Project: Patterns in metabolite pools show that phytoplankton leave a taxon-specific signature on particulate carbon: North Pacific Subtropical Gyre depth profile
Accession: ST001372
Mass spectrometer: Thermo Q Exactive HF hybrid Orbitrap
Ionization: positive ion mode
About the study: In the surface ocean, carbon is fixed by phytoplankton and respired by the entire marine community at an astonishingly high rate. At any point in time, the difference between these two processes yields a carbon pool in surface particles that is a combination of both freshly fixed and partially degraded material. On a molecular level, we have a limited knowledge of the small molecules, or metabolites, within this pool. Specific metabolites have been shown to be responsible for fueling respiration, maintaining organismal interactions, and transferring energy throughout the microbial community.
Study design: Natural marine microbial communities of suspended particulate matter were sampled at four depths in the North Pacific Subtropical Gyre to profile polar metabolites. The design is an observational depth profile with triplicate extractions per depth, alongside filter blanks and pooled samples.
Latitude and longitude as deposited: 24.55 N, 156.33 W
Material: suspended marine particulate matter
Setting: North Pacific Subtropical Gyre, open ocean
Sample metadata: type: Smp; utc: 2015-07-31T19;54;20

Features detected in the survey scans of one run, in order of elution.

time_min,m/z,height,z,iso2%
4.96,171.102,5.4e4,-,-
4.96,125.060,4.5e4,-,-
4.96,155.070,4.5e4,-,-
4.97,112.520,4.3e4,-,-
4.98,313.155,6.8e4,-,-
4.99,396.223,8.4e4,-,-
4.99,401.179,6.6e4,-,-
4.99,177.055,6.4e4,-,-
4.99,446.749,5.8e4,-,-
4.99,424.254,5.1e4,-,-
4.99,361.186,4.8e4,-,-
5.00,141.047,4.9e5,-,-
5.00,127.039,4.0e5,-,-
5.00,110.060,1.2e5,-,-
5.00,111.044,8.2e4,-,-
5.00,324.202,7.5e4,-,-
5.00,416.251,1.2e5,2,-
5.01,537.253,2.2e5,1,-
5.01,515.271,1.4e5,1,-
5.01,187.133,6.4e4,-,-
5.01,298.615,5.6e4,-,-
5.01,532.297,6.4e5,1,5
5.01,560.329,1.4e5,1,-
5.02,156.991,6.7e5,-,-
5.02,123.046,7.9e4,-,-
5.02,90.009,5.8e4,-,-
5.03,141.047,3.1e5,-,-
5.03,197.154,1.2e5,-,-
5.03,171.102,5.6e4,-,-
5.04,428.250,4.6e4,-,-
5.04,123.046,7.9e4,-,-
5.05,223.138,4.8e4,-,-
5.05,175.573,4.8e4,-,-
5.06,284.058,7.1e4,-,-
5.06,325.085,4.5e4,-,-
5.07,155.060,4.4e4,-,-
5.07,171.102,4.4e4,-,-
5.07,111.044,8.2e4,-,-
5.08,489.936,4.0e5,3,-
5.08,734.400,5.4e4,2,-
5.09,438.751,1.5e5,2,-
5.09,191.164,5.9e4,-,-
5.10,461.202,4.6e4,-,-
5.10,94.546,1.6e5,-,-
5.10,90.009,4.8e4,-,-
5.10,478.229,4.8e4,-,-
5.11,480.601,7.9e4,3,-
5.11,245.139,7.2e4,-,-
5.12,112.520,5.2e4,-,-
5.12,95.050,6.7e5,-,-
5.12,141.047,4.3e5,-,-
5.12,195.082,1.3e5,-,-
5.12,332.171,9.8e4,-,-
5.12,144.066,5.2e4,-,-
5.14,123.046,9.4e4,-,-
5.15,99.014,6.9e4,-,-
5.16,596.624,8.0e4,3,-
5.16,90.009,5.8e4,-,-
5.16,371.132,9.9e4,-,-
5.16,123.046,9.0e4,-,-
5.16,366.176,8.2e4,-,-
5.16,505.226,6.5e4,-,-
5.16,500.271,5.6e4,-,-
5.16,394.208,5.3e4,-,-
5.16,318.182,4.5e4,-,-
5.17,328.916,1.8e5,-,-
5.17,111.522,1.4e5,-,-
5.17,94.546,1.3e5,-,-
5.17,109.524,9.5e4,-,-
5.17,166.991,8.1e4,-,-
5.17,183.010,6.7e4,-,-
5.17,318.887,6.4e4,-,-
5.17,312.943,6.2e4,-,-
5.17,160.984,5.7e4,-,-
5.18,110.011,4.2e4,-,-
5.19,393.266,6.4e4,2,-
5.20,95.050,6.7e5,-,-
5.20,131.071,4.7e4,-,-
5.20,585.331,8.9e4,2,-
5.22,443.192,4.5e4,-,-
5.24,99.014,4.6e4,-,-
5.24,505.226,4.6e4,-,-
5.24,141.047,5.7e5,-,-
5.24,197.993,1.0e5,-,-
5.25,156.991,7.2e5,-,-
5.26,448.717,7.8e4,2,-
5.26,90.009,5.2e4,-,-
5.27,123.046,9.3e4,-,-
5.28,365.134,6.3e4,-,-
5.29,143.040,2.0e5,-,-
5.30,195.138,5.7e4,-,-
5.30,436.218,5.6e4,-,-
5.30,173.117,4.3e4,-,-
5.31,656.350,1.6e5,2,-
5.31,535.239,5.4e4,-,-
5.31,150.085,2.8e5,-,-
5.31,401.181,1.0e5,-,-
5.31,464.250,8.6e4,-,-
5.32,131.035,6.1e4,-,-
5.32,472.276,5.8e4,-,-
5.32,480.281,5.0e4,-,-
5.32,90.009,4.2e4,-,-
5.33,170.469,1.6e5,-,-
5.33,190.983,9.4e4,-,-
5.33,275.889,8.2e4,-,-
5.33,270.910,5.8e4,-,-
5.34,233.079,2.1e5,1,-
5.34,149.060,1.7e5,-,-
5.35,95.050,6.9e5,-,-
5.35,211.097,1.2e5,-,-
5.35,536.824,5.3e4,-,-
5.35,227.983,3.3e5,-,-
5.35,303.884,2.4e5,-,-
5.37,90.009,4.3e4,-,-
5.38,172.170,1.2e5,-,-
5.38,215.176,6.3e4,-,-
5.39,215.090,1.0e5,-,-
5.39,123.046,1.0e5,-,-
5.39,99.014,5.2e4,-,-
5.40,188.564,1.6e5,-,-
5.40,167.982,6.6e4,-,-
5.41,109.524,9.3e4,-,-
5.41,170.981,4.4e4,-,-
5.42,151.092,3.0e5,-,-
5.42,90.009,5.9e4,-,-
5.42,110.030,5.4e4,-,-
5.42,98.014,5.3e4,-,-
5.42,153.994,4.5e5,-,-
5.42,132.531,3.9e5,-,-
5.42,328.916,1.1e5,-,-
5.42,113.017,9.8e4,-,-
5.42,131.035,8.5e4,-,-
5.42,183.010,8.3e4,-,-
5.42,133.530,7.3e4,-,-
5.42,287.397,6.7e4,-,-
5.42,112.520,6.5e4,-,-
5.42,117.028,5.9e4,-,-
5.43,486.890,7.1e4,-,-
5.43,231.116,1.4e5,-,-
5.43,816.380,1.2e5,2,-
5.43,126.055,5.9e4,-,-
5.43,281.175,5.8e4,-,-
5.44,99.014,5.5e4,-,-
5.44,207.018,4.6e4,-,-
5.45,146.060,7.7e4,-,-
5.45,194.022,1.3e5,-,-
5.45,153.011,9.7e4,-,-
5.45,213.146,7.7e4,-,-
5.45,180.022,5.8e4,-,-
5.45,211.004,5.4e4,-,-
5.45,129.536,4.8e4,-,-
5.46,171.993,6.9e5,-,-
5.46,90.507,8.0e4,-,-
5.46,205.017,5.6e4,-,-
5.46,318.887,5.4e4,-,-
5.46,99.014,5.3e4,-,-
5.46,136.062,7.0e5,-,-
5.46,141.047,3.8e5,-,-
5.46,508.829,7.9e4,-,-
5.47,191.164,7.1e4,-,-
5.47,473.200,5.5e4,-,-
5.47,195.550,5.4e4,-,-
5.47,468.244,4.6e4,-,-
5.49,111.520,6.6e4,-,-
5.49,90.009,6.2e4,-,-
5.49,94.546,1.2e5,-,-
5.49,134.090,5.7e4,-,-
5.49,111.024,5.7e4,-,-
5.49,222.016,4.4e4,-,-
5.50,131.035,7.3e4,-,-
5.50,216.097,6.9e4,-,-
5.51,94.547,1.2e5,-,-
5.51,663.868,7.9e4,2,-
5.51,406.244,5.5e4,-,-
5.52,141.047,5.8e5,-,-
5.52,400.240,1.2e5,3,-
5.52,524.271,7.2e4,-,-
5.52,489.234,7.0e4,-,-
5.53,552.302,7.2e4,-,-
5.54,111.541,6.8e4,-,-
5.54,216.095,5.8e4,-,-
5.55,477.234,5.2e4,-,-
5.55,507.244,5.1e4,-,-
5.55,540.302,7.9e4,1,-
5.56,95.050,6.3e5,-,-
5.57,199.169,2.1e5,1,-
5.57,94.547,1.3e5,-,-
5.57,123.046,1.1e5,-,-
5.58,521.807,8.4e4,2,-
5.58,141.047,3.7e5,-,-
5.58,171.102,4.2e4,-,-
5.59,472.770,1.5e5,2,-
5.59,339.158,5.8e4,-,-
5.60,296.141,7.2e4,-,-
5.61,94.547,1.5e5,-,-
5.61,438.234,4.6e4,-,-
5.61,415.158,1.3e5,-,-
5.61,410.203,1.1e5,-,-
5.61,656.350,1.0e5,2,-
5.61,393.176,4.2e4,-,-
5.64,249.095,1.3e5,-,-
5.64,243.088,1.1e5,-,-
5.64,131.035,6.9e4,-,-
5.64,112.520,4.3e4,-,-
5.65,94.546,1.8e5,-,-
5.65,188.564,1.5e5,-,-
5.65,132.035,1.1e5,-,-
5.65,151.035,6.9e5,1,12
5.65,223.989,3.6e5,1,-
5.65,181.015,2.1e5,-,-
5.65,192.062,1.9e5,-,-
5.65,141.984,1.7e5,-,-
5.65,226.012,1.1e5,-,-
5.65,186.981,9.9e4,-,-
5.65,152.036,8.7e4,-,-
5.65,328.916,8.5e4,-,-
5.65,200.013,6.3e4,-,-
5.65,182.033,6.1e4,-,-
5.65,165.070,5.6e4,-,-
5.65,317.900,5.1e4,-,-
5.65,318.887,5.0e4,-,-
5.65,340.916,5.0e4,-,-
5.65,174.957,4.7e4,-,-
5.65,245.159,4.7e4,-,-
5.65,228.008,4.6e4,-,-
5.66,231.171,2.0e5,-,-
5.66,453.344,4.7e5,1,-
5.66,498.402,1.5e5,1,-
5.66,94.547,1.2e5,-,-
5.66,475.326,1.2e5,1,-
5.67,227.176,1.3e5,2,-
5.68,338.218,5.9e4,-,-
5.68,484.799,4.6e4,-,-
5.69,410.203,1.7e5,1,-
5.69,415.158,1.7e5,1,-
5.69,438.234,5.4e4,-,-
5.69,393.176,4.9e4,-,-
5.72,95.050,6.1e5,-,-
5.72,216.096,5.7e4,-,-
5.72,346.186,4.3e4,-,-
5.72,123.049,6.8e5,-,-
5.73,111.021,3.9e5,-,-
5.73,188.564,1.5e5,-,-
5.74,352.197,1.2e5,1,-
5.74,357.152,5.6e4,-,-
5.75,94.546,1.2e5,-,-
5.75,683.806,8.3e4,2,-
5.75,844.419,4.8e4,2,-
5.77,591.265,5.2e4,-,-
5.78,156.991,2.4e5,-,-
5.78,494.297,5.6e4,-,-
5.79,141.047,4.8e5,-,-
5.79,127.039,3.1e5,-,-
5.79,231.116,1.0e5,-,-
5.79,111.044,7.6e4,-,-
5.79,126.055,7.1e4,-,-
5.80,95.050,5.4e5,-,-
5.81,479.179,2.3e5,1,-
5.82,189.055,7.0e4,-,-
5.82,94.546,1.5e5,-,-
5.84,123.046,1.1e5,-,-
5.84,156.991,2.4e5,-,-
5.85,200.147,5.6e5,-,-
5.85,244.191,7.1e4,-,-
5.86,95.050,4.4e5,-,-
5.86,416.228,5.0e4,-,-
5.86,221.115,4.4e4,-,-
5.87,136.062,7.0e5,-,-
5.87,141.047,3.5e5,1,-
5.87,104.071,1.6e5,-,-
5.87,199.133,1.0e5,-,-
5.87,181.122,7.5e4,-,-
5.87,207.143,4.7e4,-,-
5.87,156.991,2.0e5,-,-
5.91,440.192,4.3e4,-,-
5.91,245.159,5.8e4,-,-
5.91,228.132,4.3e4,-,-
5.92,123.046,1.1e5,-,-
5.93,156.991,2.6e5,-,-
5.93,714.347,9.3e4,1,-
5.93,197.154,7.6e4,-,-
5.94,552.302,8.5e4,1,-
5.95,111.021,4.8e5,-,-
5.95,209.081,3.1e5,1,-
5.95,232.097,1.3e5,1,-
5.95,197.066,6.6e4,-,-
5.95,489.234,4.9e4,-,-
5.95,141.047,1.8e5,-,-
5.95,185.558,9.0e4,-,-
5.95,350.197,5.1e4,-,-
5.98,514.287,7.1e5,1,4
5.98,519.242,2.4e5,1,-
5.98,497.260,1.6e5,1,-
5.98,542.318,1.1e5,1,-
5.98,371.134,4.5e4,-,-
6.00,111.021,4.6e5,-,-
6.01,220.133,5.8e4,-,-
6.02,123.046,1.4e5,-,-
6.03,156.991,2.5e5,-,-
6.03,188.564,1.6e5,-,-
6.03,218.157,2.0e5,-,-
6.03,231.116,1.1e5,-,-
6.03,153.033,7.0e4,-,-
6.03,213.018,6.3e4,-,-
6.03,143.034,4.3e4,-,-
6.03,109.524,4.2e4,-,-
6.04,180.073,2.7e5,-,-
6.04,94.546,1.9e5,-,-
6.04,274.090,6.5e4,2,-
6.04,95.050,6.0e5,-,-
6.04,151.035,5.2e5,-,-
6.04,192.062,1.7e5,-,-
6.05,216.096,7.1e4,-,-
6.06,209.077,8.9e4,-,-
6.06,610.344,5.0e4,-,-
6.07,136.062,6.1e5,-,-
6.07,141.047,3.3e5,-,-
6.07,156.991,2.3e5,-,-
6.08,111.021,4.1e5,-,-
6.08,549.255,4.5e4,-,-
6.08,114.559,2.3e5,-,-
6.08,94.546,2.1e5,-,-
6.10,320.171,1.1e5,1,-
6.10,325.126,8.0e4,-,-
6.10,477.306,7.4e4,2,-
6.10,531.244,4.7e4,-,-
6.11,670.366,6.2e4,-,-
6.11,187.133,5.0e4,-,-
6.12,95.050,6.5e5,-,-
6.12,127.039,5.1e5,-,-
6.12,141.047,3.5e5,-,-
6.12,110.060,2.2e5,-,-
6.12,96.045,1.3e5,-,-
6.12,126.055,1.0e5,-,-
6.12,112.076,8.5e4,-,-
6.12,201.150,7.1e4,-,-
6.12,152.036,6.0e4,-,-
6.12,111.044,5.8e4,-,-
6.13,111.021,4.2e5,-,-
6.13,188.564,1.7e5,-,-
6.14,607.297,4.9e4,-,-
6.15,111.021,4.2e5,-,-
6.16,625.307,4.6e4,-,-
6.16,131.035,4.6e4,-,-
6.17,288.217,5.0e4,-,-
6.18,136.062,5.8e5,-,-
6.18,95.050,4.2e5,-,-
6.18,141.047,3.3e5,-,-
6.19,240.139,4.4e4,-,-
6.20,111.021,3.8e5,-,-
6.20,144.138,1.3e5,-,-
6.21,156.991,2.1e5,-,-
6.21,123.046,1.5e5,-,-
6.21,236.165,7.5e4,-,-
6.21,397.147,4.4e4,-,-
6.23,111.021,4.8e5,-,-
6.23,508.276,5.3e4,-,-
6.24,675.305,1.0e5,2,-
6.26,156.991,2.1e5,-,-
6.27,136.062,5.8e5,1,-
6.27,141.047,3.4e5,-,-
6.27,123.046,1.3e5,-,-
6.27,216.096,5.5e4,-,-
6.27,95.050,4.7e5,-,-
6.27,339.663,4.8e4,2,-
6.28,611.486,2.6e5,1,9
6.28,94.546,1.9e5,-,-
6.28,572.437,7.4e4,-,-
6.29,588.410,2.5e5,1,-
6.29,302.691,6.3e4,-,-
6.29,583.455,5.9e4,-,-
6.29,182.581,4.2e4,-,-
6.31,131.035,5.1e4,-,-
6.31,360.191,4.6e4,-,-
6.31,109.524,4.7e4,-,-
6.34,111.021,4.6e5,-,-
6.34,197.020,7.1e4,-,-
6.34,697.318,4.2e4,2,-
6.34,156.991,2.7e5,-,-
6.35,198.149,8.1e4,-,-
6.35,624.360,7.6e4,-,-
6.36,296.141,8.7e4,-,-
6.36,209.154,4.3e4,-,-
6.37,123.046,1.2e5,-,-
6.37,127.039,2.2e5,-,-
6.37,126.055,6.0e4,-,-
6.38,136.062,6.3e5,-,-
6.38,141.047,3.6e5,1,-
6.38,330.685,4.5e4,-,-
6.39,622.344,4.9e4,1,-
6.41,95.050,4.7e5,-,-
6.42,156.991,2.4e5,-,-
6.42,111.021,4.5e5,-,-
6.42,109.524,4.3e4,-,-
6.43,216.160,5.4e5,1,-
6.44,131.035,4.4e4,-,-
6.45,141.047,2.1e5,-,-
6.45,505.770,9.1e4,2,-
6.45,170.118,7.2e4,-,-
6.45,238.141,5.4e4,-,-
